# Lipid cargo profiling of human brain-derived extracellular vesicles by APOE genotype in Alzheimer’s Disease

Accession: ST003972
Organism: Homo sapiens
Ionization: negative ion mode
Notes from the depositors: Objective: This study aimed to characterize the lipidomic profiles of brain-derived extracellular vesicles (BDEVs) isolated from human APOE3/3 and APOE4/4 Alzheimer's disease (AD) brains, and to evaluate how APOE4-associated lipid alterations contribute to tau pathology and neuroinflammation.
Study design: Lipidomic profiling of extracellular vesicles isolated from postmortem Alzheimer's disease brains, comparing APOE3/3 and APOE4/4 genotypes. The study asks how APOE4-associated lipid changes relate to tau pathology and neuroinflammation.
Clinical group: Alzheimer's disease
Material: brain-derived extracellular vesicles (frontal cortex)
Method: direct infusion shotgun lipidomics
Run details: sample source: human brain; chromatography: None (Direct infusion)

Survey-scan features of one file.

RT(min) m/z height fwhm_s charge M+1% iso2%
3.06 863.566 5.2e5 2 1 60 15
3.06 932.651 5.2e5 2 1 71 -
3.06 816.577 5.0e5 2 1 44 -
3.06 814.562 5.0e5 2 1 56 -
3.06 737.538 4.6e5 2 - - -
3.06 745.504 4.6e5 2 1 40 70
3.06 920.652 4.4e5 2 1 56 -
3.06 861.551 4.2e5 2 1 54 -
3.06 878.604 4.1e5 2 1 48 -
3.06 824.546 3.9e5 3 1 54 -
3.06 775.551 3.8e5 2 - - -
3.06 784.551 3.7e5 2 1 51 -
3.06 909.551 3.5e5 2 1 62 30
3.06 679.508 3.4e5 2 - - -
3.06 874.655 3.2e5 2 - - -
3.06 833.519 2.9e5 2 - - -
3.06 811.533 2.8e5 2 - - -
3.06 832.551 2.8e5 2 - - -
3.06 840.573 2.7e5 2 - - -
3.06 768.568 2.5e5 3 1 31 -
3.06 846.550 2.3e5 2 1 58 -
3.06 793.536 2.2e5 3 - - -
3.06 913.582 2.2e5 2 - - -
3.06 761.517 2.1e5 2 - - -
3.06 725.997 2.1e5 3 2 108 -
3.06 744.556 2.0e5 2 - - -
3.06 693.472 1.9e5 2 - - -
3.06 685.592 1.9e5 2 - - -
3.06 739.442 1.9e5 2 1 36 -
3.06 712.487 1.9e5 3 - - -
3.06 768.515 1.9e5 2 1 40 35
3.06 862.637 1.9e5 2 1 70 -
3.06 802.519 1.9e5 3 - - -
3.06 908.643 1.9e5 3 - - -
3.06 931.520 1.8e5 6 1 68 -
3.06 769.504 1.8e5 3 1 37 -
3.06 738.503 1.8e5 2 2 68 -
3.19 941.806 1.9e5 4 - - -
3.20 885.550 6.5e6 3 1 51 16
3.20 888.624 2.8e6 3 1 52 -
